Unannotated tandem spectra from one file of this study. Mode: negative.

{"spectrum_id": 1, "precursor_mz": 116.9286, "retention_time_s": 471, "peaks": [[73.0295, 7], [99.9259, 20], [116.9288, 100]]}

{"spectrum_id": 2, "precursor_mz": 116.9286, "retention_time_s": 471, "peaks": [[73.0296, 12], [99.9259, 20], [116.9289, 100]]}

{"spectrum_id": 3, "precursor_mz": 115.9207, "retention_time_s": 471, "peaks": [[99.9258, 25], [115.9208, 100]]}

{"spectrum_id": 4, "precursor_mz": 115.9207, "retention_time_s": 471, "peaks": [[99.9258, 29], [115.9208, 100]]}

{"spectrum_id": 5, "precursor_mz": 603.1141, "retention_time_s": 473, "peaks": [[485.0688, 100], [486.0699, 27], [487.0657, 12], [513.0637, 32], [514.0650, 9], [515.0613, 4], [557.1085, 52], [558.1095, 18], [559.1061, 9], [603.1141, 39]]}

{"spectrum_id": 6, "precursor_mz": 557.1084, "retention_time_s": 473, "peaks": [[61.9016, 5], [89.0428, 100], [93.0177, 4], [96.9927, 4], [155.0146, 4], [171.0457, 5], [175.0207, 4], [202.0788, 5], [367.0279, 16], [557.1078, 96]]}

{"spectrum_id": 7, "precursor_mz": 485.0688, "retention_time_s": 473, "peaks": [[202.0788, 8], [230.9782, 9], [240.9990, 9], [248.9885, 10], [307.0105, 7], [309.0062, 13], [327.0171, 9], [367.0277, 16], [387.0342, 100], [485.0684, 36]]}

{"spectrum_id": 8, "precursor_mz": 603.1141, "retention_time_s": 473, "peaks": [[89.0428, 58], [202.0788, 25], [367.0280, 13], [387.0347, 39], [485.0689, 40], [557.1082, 100]]}

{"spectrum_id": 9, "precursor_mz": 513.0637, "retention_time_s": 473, "peaks": [[485.0688, 100], [486.0702, 27], [487.0659, 12], [513.0638, 32]]}

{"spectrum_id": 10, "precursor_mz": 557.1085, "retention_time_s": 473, "peaks": [[61.9017, 5], [89.0429, 99], [93.0178, 4], [96.9928, 4], [155.0148, 4], [171.0460, 4], [175.0207, 4], [202.0788, 5], [367.0281, 15], [557.1086, 100]]}

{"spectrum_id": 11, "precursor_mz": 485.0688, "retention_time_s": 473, "peaks": [[202.0788, 7], [230.9780, 9], [240.9987, 8], [248.9886, 8], [288.9996, 8], [309.0064, 14], [367.0278, 15], [387.0343, 100], [469.0377, 7], [485.0685, 30]]}

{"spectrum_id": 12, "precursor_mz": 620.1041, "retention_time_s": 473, "peaks": [[115.9208, 43], [116.9286, 19], [144.9235, 19], [145.9630, 22], [202.0788, 100], [203.0821, 17], [485.0688, 37], [557.1084, 19], [603.1141, 16], [620.1041, 14]]}

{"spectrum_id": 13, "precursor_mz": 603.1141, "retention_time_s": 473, "peaks": [[89.0428, 91], [202.0788, 26], [387.0341, 49], [485.0688, 41], [557.1081, 100]]}

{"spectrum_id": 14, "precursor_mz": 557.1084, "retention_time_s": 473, "peaks": [[73.0115, 2], [89.0429, 100], [93.0178, 4], [96.9927, 5], [105.0178, 3], [155.0149, 2], [202.0788, 5], [230.9787, 2], [367.0286, 6], [557.1085, 4]]}

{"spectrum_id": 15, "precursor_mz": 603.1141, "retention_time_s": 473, "peaks": [[89.0429, 100], [202.0788, 34], [387.0345, 27], [557.1091, 20]]}

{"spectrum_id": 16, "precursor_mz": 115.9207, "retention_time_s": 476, "peaks": [[99.9258, 29], [115.9208, 100]]}

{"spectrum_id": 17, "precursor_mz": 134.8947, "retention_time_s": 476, "peaks": [[100.9337, 61], [132.9002, 4], [134.8947, 100]]}

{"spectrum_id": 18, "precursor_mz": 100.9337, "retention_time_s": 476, "peaks": [[99.9258, 13], [100.9336, 100]]}

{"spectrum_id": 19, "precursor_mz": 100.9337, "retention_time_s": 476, "peaks": [[99.9258, 78], [100.9259, 46], [100.9337, 100]]}

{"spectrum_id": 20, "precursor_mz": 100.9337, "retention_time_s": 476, "peaks": [[99.9257, 79], [100.9258, 38], [100.9337, 100]]}

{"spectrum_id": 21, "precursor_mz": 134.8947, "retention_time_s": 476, "peaks": [[134.8686, 2], [134.8949, 100], [134.9218, 1]]}

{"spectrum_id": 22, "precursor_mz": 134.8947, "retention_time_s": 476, "peaks": [[134.8671, 7], [134.8949, 100], [135.0425, 3]]}

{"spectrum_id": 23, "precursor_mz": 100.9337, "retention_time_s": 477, "peaks": [[99.9258, 11], [100.9336, 100]]}

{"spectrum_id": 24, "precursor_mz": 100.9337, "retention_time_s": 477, "peaks": [[98.9392, 4], [100.9337, 100]]}

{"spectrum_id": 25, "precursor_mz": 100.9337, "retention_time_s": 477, "peaks": [[99.9258, 10], [100.9337, 100]]}

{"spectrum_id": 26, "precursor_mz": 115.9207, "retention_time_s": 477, "peaks": [[99.9258, 4], [115.9209, 100]]}

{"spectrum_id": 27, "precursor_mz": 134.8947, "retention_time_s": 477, "peaks": [[134.8682, 3], [134.8949, 100], [135.0426, 1]]}

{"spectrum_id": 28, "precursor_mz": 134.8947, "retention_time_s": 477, "peaks": [[134.8670, 7], [134.8948, 100], [135.0424, 4]]}

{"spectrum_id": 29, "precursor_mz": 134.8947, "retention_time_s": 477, "peaks": [[66.0098, 2], [99.9258, 4], [134.8949, 100]]}

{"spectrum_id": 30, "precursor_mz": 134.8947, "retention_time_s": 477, "peaks": [[99.9257, 4], [134.8948, 100]]}

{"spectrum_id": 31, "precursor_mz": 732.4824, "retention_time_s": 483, "peaks": [[732.4824, 100]]}

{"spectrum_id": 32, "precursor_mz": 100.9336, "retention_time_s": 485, "peaks": [[99.9258, 100], [100.9259, 16], [100.9338, 19]]}

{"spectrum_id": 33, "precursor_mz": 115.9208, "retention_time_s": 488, "peaks": [[113.9263, 5], [115.9208, 100]]}

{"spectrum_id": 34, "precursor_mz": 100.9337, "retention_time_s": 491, "peaks": [[99.9258, 100], [100.9259, 19], [100.9338, 20]]}

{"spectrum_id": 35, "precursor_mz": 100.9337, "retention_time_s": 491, "peaks": [[99.9258, 100], [100.9258, 13], [100.9337, 21]]}

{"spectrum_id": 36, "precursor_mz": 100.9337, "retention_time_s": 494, "peaks": [[98.9393, 4], [100.9336, 100]]}

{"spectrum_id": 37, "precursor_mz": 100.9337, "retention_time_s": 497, "peaks": [[99.9258, 88], [100.9259, 76], [100.9338, 100]]}

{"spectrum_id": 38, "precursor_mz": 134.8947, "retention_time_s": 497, "peaks": [[132.9002, 5], [134.8947, 100]]}

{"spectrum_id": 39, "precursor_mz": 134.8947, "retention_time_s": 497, "peaks": [[134.8683, 2], [134.8949, 100], [134.9159, 1], [134.9220, 1], [135.0426, 1]]}

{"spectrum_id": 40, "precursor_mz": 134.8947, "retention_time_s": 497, "peaks": [[134.8661, 22], [134.8949, 100], [135.0425, 3]]}

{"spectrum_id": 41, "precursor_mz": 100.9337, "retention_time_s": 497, "peaks": [[99.9258, 100], [100.9259, 21], [100.9337, 28]]}

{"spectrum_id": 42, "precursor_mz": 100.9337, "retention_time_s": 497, "peaks": [[99.9258, 100], [100.9258, 20], [100.9337, 21]]}

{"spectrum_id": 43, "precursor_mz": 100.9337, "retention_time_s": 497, "peaks": [[99.9258, 100], [100.9259, 23], [100.9338, 22]]}

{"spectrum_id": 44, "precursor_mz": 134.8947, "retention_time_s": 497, "peaks": [[99.9258, 5], [134.8949, 100]]}

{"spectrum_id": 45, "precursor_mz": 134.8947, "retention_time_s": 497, "peaks": [[66.0098, 4], [99.9258, 5], [134.8948, 100]]}

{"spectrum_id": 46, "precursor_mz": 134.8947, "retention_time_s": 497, "peaks": [[66.0098, 4], [99.9258, 5], [134.8948, 100]]}

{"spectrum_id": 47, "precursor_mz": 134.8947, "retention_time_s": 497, "peaks": [[99.9259, 4], [134.8949, 100]]}

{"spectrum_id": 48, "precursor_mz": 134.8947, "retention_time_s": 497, "peaks": [[134.8666, 10], [134.8949, 100], [135.0424, 2]]}

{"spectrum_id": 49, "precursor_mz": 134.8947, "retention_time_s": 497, "peaks": [[134.8667, 9], [134.8948, 100], [135.0423, 3]]}

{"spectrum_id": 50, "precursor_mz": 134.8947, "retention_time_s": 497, "peaks": [[134.8662, 15], [134.8948, 100], [135.0424, 4]]}

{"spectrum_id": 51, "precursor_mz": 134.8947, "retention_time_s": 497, "peaks": [[134.8663, 13], [134.8948, 100], [135.0424, 4]]}

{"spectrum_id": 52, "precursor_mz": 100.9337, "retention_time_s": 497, "peaks": [[99.9257, 18], [100.9259, 15], [100.9336, 100]]}

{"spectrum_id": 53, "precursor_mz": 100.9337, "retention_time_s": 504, "peaks": [[99.9258, 83], [100.9258, 52], [100.9337, 100]]}

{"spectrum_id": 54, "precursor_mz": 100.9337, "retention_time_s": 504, "peaks": [[99.9257, 80], [100.9258, 55], [100.9337, 100]]}

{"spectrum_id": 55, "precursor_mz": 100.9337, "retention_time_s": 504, "peaks": [[99.9258, 97], [100.9045, 49], [100.9259, 65], [100.9337, 100]]}

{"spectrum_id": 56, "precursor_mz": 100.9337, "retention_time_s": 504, "peaks": [[99.9258, 100], [100.9047, 63], [100.9259, 62], [100.9337, 94], [100.9461, 56]]}

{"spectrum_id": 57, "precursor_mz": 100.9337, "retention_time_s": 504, "peaks": [[99.9258, 10], [100.9336, 100]]}

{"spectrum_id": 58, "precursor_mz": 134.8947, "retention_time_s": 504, "peaks": [[134.8662, 16], [134.8948, 100]]}

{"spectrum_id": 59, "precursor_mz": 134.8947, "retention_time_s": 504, "peaks": [[134.8659, 29], [134.8948, 100], [135.0425, 2]]}

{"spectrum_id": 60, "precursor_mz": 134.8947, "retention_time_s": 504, "peaks": [[134.8658, 54], [134.8949, 100], [135.0426, 4]]}

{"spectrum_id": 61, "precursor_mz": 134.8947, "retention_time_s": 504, "peaks": [[134.8656, 86], [134.8947, 100], [135.0424, 7]]}

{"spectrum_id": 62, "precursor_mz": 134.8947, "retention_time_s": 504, "peaks": [[132.9002, 4], [134.8947, 100]]}

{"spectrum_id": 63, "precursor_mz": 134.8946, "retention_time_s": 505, "peaks": [[134.8658, 37], [134.8948, 100], [135.0424, 5]]}

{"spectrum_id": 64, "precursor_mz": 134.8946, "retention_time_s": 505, "peaks": [[134.8656, 71], [134.8947, 100], [135.0424, 8]]}

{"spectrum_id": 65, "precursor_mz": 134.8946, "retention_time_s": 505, "peaks": [[134.8657, 52], [134.8948, 100], [135.0424, 9]]}

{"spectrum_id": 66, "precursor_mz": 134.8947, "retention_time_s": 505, "peaks": [[99.9257, 4], [134.8947, 100]]}

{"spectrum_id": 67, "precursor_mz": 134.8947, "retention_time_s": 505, "peaks": [[99.9258, 5], [134.8948, 100]]}

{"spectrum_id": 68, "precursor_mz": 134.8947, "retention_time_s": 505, "peaks": [[134.8658, 57], [134.8948, 100]]}

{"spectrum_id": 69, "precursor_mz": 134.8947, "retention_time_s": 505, "peaks": [[66.0099, 2], [99.9258, 4], [134.8949, 100]]}

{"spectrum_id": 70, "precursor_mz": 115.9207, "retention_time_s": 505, "peaks": [[99.9258, 4], [115.9209, 100]]}

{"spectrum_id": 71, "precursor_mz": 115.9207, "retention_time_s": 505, "peaks": [[99.9257, 3], [115.9208, 100]]}

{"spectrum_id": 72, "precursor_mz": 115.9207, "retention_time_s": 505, "peaks": [[99.9258, 3], [115.9209, 100]]}

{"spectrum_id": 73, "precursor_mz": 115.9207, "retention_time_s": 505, "peaks": [[99.9259, 4], [115.9208, 100]]}

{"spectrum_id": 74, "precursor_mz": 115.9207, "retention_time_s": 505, "peaks": [[99.9257, 4], [115.9208, 100]]}

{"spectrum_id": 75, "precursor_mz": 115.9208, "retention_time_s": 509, "peaks": [[80.0016, 16], [89.0244, 9], [93.0207, 6], [99.9258, 8], [100.9336, 12], [101.9833, 11], [104.0129, 7], [112.9993, 11], [113.9263, 5], [115.9208, 100]]}

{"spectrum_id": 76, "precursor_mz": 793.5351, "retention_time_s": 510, "peaks": [[793.5351, 100]]}

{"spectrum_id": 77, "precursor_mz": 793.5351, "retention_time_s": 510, "peaks": [[88.1718, 5], [202.0788, 5], [716.5238, 5], [793.5356, 100]]}

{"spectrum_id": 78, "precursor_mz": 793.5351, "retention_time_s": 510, "peaks": [[202.0788, 7], [793.5352, 100]]}

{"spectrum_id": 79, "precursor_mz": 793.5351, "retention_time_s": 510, "peaks": [[202.0788, 8], [793.5350, 100]]}

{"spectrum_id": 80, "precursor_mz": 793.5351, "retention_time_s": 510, "peaks": [[202.0788, 9], [793.5355, 100]]}

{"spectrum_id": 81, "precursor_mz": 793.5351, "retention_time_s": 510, "peaks": [[793.5350, 100]]}

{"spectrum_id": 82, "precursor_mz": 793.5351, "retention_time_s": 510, "peaks": [[793.5360, 100]]}

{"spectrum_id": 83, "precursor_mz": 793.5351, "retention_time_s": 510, "peaks": [[793.5350, 100]]}

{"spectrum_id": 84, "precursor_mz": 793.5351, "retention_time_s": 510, "peaks": [[793.5358, 100]]}

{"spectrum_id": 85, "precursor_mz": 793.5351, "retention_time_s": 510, "peaks": [[793.5345, 100]]}

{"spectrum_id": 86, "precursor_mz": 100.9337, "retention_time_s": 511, "peaks": [[80.0016, 18], [89.0244, 22], [93.0207, 7], [100.9337, 100]]}

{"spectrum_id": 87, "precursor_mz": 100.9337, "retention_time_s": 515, "peaks": [[99.9257, 15], [100.9335, 100]]}

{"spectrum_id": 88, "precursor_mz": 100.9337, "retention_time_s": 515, "peaks": [[99.9257, 10], [100.9335, 100]]}

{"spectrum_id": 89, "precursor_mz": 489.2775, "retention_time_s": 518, "peaks": [[283.1107, 100]]}

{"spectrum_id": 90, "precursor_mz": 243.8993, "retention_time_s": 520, "peaks": [[61.9884, 71], [197.9063, 34], [243.8993, 100]]}

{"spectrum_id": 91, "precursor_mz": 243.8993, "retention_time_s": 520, "peaks": [[61.9884, 72], [243.8991, 100]]}

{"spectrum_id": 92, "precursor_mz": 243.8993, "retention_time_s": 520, "peaks": [[61.9885, 71], [243.8997, 100]]}

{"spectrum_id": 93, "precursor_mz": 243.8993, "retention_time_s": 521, "peaks": [[61.9885, 100], [197.9065, 19], [202.0788, 8], [243.8994, 23]]}

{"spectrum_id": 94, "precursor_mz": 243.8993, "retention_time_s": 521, "peaks": [[61.9884, 100], [197.9063, 17], [202.0788, 13], [243.8993, 23]]}

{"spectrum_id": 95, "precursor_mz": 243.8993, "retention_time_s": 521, "peaks": [[61.9884, 100], [197.9063, 16], [243.8993, 23]]}

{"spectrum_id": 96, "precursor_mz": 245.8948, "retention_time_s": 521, "peaks": [[61.9884, 100], [199.9018, 16], [245.8949, 28]]}

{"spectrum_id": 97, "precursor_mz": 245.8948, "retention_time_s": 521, "peaks": [[61.9884, 100], [199.9017, 17], [245.8948, 26]]}

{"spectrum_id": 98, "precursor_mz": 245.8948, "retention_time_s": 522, "peaks": [[61.9884, 69], [199.9018, 28], [202.0788, 14], [245.8949, 100]]}

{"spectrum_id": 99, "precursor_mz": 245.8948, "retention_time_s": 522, "peaks": [[61.9884, 72], [199.9018, 31], [245.8949, 100]]}

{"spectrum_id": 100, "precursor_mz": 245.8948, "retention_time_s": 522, "peaks": [[61.9884, 74], [245.8948, 100]]}

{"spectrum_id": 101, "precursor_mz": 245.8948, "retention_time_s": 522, "peaks": [[61.9884, 73], [245.8948, 100]]}

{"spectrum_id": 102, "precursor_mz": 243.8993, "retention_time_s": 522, "peaks": [[61.9884, 67], [197.9064, 31], [202.0788, 15], [243.8994, 100]]}

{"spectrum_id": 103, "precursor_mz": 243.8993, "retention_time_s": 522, "peaks": [[61.9884, 68], [197.9063, 31], [202.0788, 16], [243.8993, 100]]}

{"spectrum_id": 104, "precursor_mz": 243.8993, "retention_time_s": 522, "peaks": [[61.9884, 68], [197.9063, 30], [202.0788, 11], [243.8993, 100]]}

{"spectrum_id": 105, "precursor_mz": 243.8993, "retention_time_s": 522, "peaks": [[61.9884, 75], [197.9063, 32], [243.8993, 100]]}

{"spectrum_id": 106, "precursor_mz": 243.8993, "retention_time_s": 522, "peaks": [[61.9884, 76], [197.9064, 32], [243.8994, 100]]}

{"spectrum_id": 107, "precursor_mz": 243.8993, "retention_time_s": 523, "peaks": [[243.8993, 100]]}

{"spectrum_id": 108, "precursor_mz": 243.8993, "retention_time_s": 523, "peaks": [[61.9884, 68], [151.9134, 2], [197.9062, 29], [202.0788, 9], [243.8991, 100]]}

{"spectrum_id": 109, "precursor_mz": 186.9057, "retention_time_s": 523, "peaks": [[61.9885, 52], [95.0139, 14], [140.9130, 29], [186.9059, 100]]}

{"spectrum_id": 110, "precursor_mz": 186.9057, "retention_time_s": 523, "peaks": [[61.9884, 51], [95.0139, 14], [140.9130, 30], [186.9059, 100]]}

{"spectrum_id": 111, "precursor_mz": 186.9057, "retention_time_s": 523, "peaks": [[61.9884, 50], [95.0139, 39], [140.9130, 32], [186.9058, 100]]}

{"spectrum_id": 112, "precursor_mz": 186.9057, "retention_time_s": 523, "peaks": [[61.9884, 52], [95.0139, 46], [140.9130, 33], [186.9058, 100]]}

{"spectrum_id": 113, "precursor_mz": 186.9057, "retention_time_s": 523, "peaks": [[61.9883, 43], [95.0138, 100], [140.9128, 27], [186.9056, 77]]}

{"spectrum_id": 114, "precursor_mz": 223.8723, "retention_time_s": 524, "peaks": [[61.9884, 46], [161.8844, 100], [202.0788, 14], [223.8723, 40]]}

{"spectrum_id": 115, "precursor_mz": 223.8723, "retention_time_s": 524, "peaks": [[61.9884, 48], [161.8844, 100], [202.0788, 10], [223.8723, 39]]}

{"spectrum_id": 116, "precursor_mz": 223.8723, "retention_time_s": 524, "peaks": [[61.9884, 46], [161.8846, 100], [202.0788, 12], [223.8724, 40]]}

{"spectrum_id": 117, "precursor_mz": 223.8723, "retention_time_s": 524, "peaks": [[61.9884, 47], [161.8845, 100], [202.0788, 22], [223.8723, 38]]}

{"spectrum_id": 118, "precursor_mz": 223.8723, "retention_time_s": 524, "peaks": [[61.9884, 47], [161.8846, 100], [223.8725, 37]]}
